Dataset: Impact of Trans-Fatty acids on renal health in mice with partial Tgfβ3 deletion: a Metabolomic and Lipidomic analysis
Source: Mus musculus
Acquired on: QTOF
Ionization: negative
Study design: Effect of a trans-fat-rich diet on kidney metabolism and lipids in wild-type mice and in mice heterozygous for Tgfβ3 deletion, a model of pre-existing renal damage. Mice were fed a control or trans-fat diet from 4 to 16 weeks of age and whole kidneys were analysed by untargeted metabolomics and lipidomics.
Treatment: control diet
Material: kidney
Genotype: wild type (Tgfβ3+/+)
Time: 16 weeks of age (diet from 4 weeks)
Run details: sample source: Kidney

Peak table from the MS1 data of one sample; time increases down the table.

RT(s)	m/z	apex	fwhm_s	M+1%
1594	269.131	1.0e3	30	-
1594	1019.957	1.0e3	28	-
1595	390.875	1.4e3	277	-
1595	525.776	1.1e3	10	-
1595	550.798	1.1e3	34	-
1595	722.952	1.0e3	107	-
1596	666.061	1.1e3	18	-
1597	275.904	1.8e3	700	-
1597	204.891	1.3e3	440	-
1598	254.934	2.1e3	23	-
1598	740.080	1.1e3	17	-
1599	328.956	1.4e3	16	-
1599	171.875	1.3e3	338	-
1599	355.028	1.1e3	14	-
1599	974.934	1.1e3	65	-
1599	352.924	1.0e3	24	-
1600	248.883	1.6e3	99	-
1601	367.902	1.1e3	27	-
1602	353.857	1.6e3	57	-
1602	128.900	1.3e3	92	-
1603	468.830	1.6e3	430	-
1603	291.884	1.4e3	73	-
1603	224.907	1.0e3	54	-
1605	158.939	1.6e3	515	-
1605	303.861	1.0e3	40	-
1606	258.917	3.8e3	542	-
1606	231.931	1.5e3	255	-
1606	266.151	1.1e3	45	-
1606	295.986	1.1e3	18	-
1606	525.773	1.1e3	68	-
1606	200.986	1.1e3	21	-
1606	155.988	1.1e3	24	-
1607	160.842	3.6e3	484	-
1607	474.192	1.1e3	39	-
1607	305.877	1.1e3	7	-
1608	460.213	1.1e3	22	-
1608	84.939	1.1e3	32	-
1609	308.906	1.3e3	185	-
1609	626.969	1.0e3	34	-
1609	225.897	1.0e3	49	-
1610	129.976	1.1e3	12	-
1610	404.858	1.0e3	11	-
1610	398.884	1.0e3	24	-
1610	124.929	1.0e3	12	-
1612	443.830	2.5e3	694	-
1612	792.953	1.2e3	120	-
1612	466.827	1.2e3	168	-
1612	205.984	1.1e3	10	-
1613	215.866	1.8e3	494	-
1614	341.109	1.4e3	143	-
1614	239.947	1.2e3	44	-
1614	439.817	1.0e3	63	-
1615	258.933	1.8e3	10	-
1615	190.977	1.1e3	15	-
1615	171.984	1.1e3	12	-
1615	194.898	1.1e3	35	-
1616	324.887	3.0e3	565	-
1616	206.942	1.4e3	79	-
1616	312.172	1.3e3	286	-
1616	432.182	1.1e3	19	-
1616	552.793	1.0e3	40	-
1617	303.913	1.6e3	211	-
1617	88.945	1.1e3	33	-
1618	257.920	1.7e3	229	-
1618	222.982	1.5e3	142	-
1618	137.873	1.3e3	235	-
1618	84.939	1.0e3	8	-
1618	178.910	1.0e3	17	-
1618	154.993	1.0e3	13	-
1619	122.931	2.8e3	502	-
1619	303.882	1.4e3	54	-
1619	106.926	1.2e3	42	-
1619	452.849	1.1e3	77	-
1620	180.899	3.3e3	14	-
1620	121.030	1.4e3	26	-
1621	950.945	1.1e3	229	-
1621	239.948	1.0e3	19	-
1622	353.858	2.1e3	306	-
1623	310.858	1.3e3	11	-
1624	128.933	1.1e3	23	-
1625	151.892	1.7e3	57	-
1625	321.892	1.4e3	49	-
1625	56.964	1.1e3	8	-
1626	148.940	1.3e3	20	-
1626	166.866	1.2e3	79	-
1627	144.870	1.5e3	500	-
1628	225.897	1.1e3	19	-
1629	150.962	2.1e3	176	-
1629	225.915	1.2e3	15	-
1629	61.989	1.2e3	7	-
1630	404.854	1.2e3	27	-
1630	256.932	1.2e3	15	-
1630	170.911	1.2e3	22	-
1630	460.000	1.0e3	11	-
1631	291.884	1.3e3	112	-
1631	952.106	1.0e3	45	-
1632	488.834	1.2e3	7	-
1632	124.931	1.2e3	26	-
1633	191.931	2.4e3	45	-
1633	258.932	1.8e3	12	-
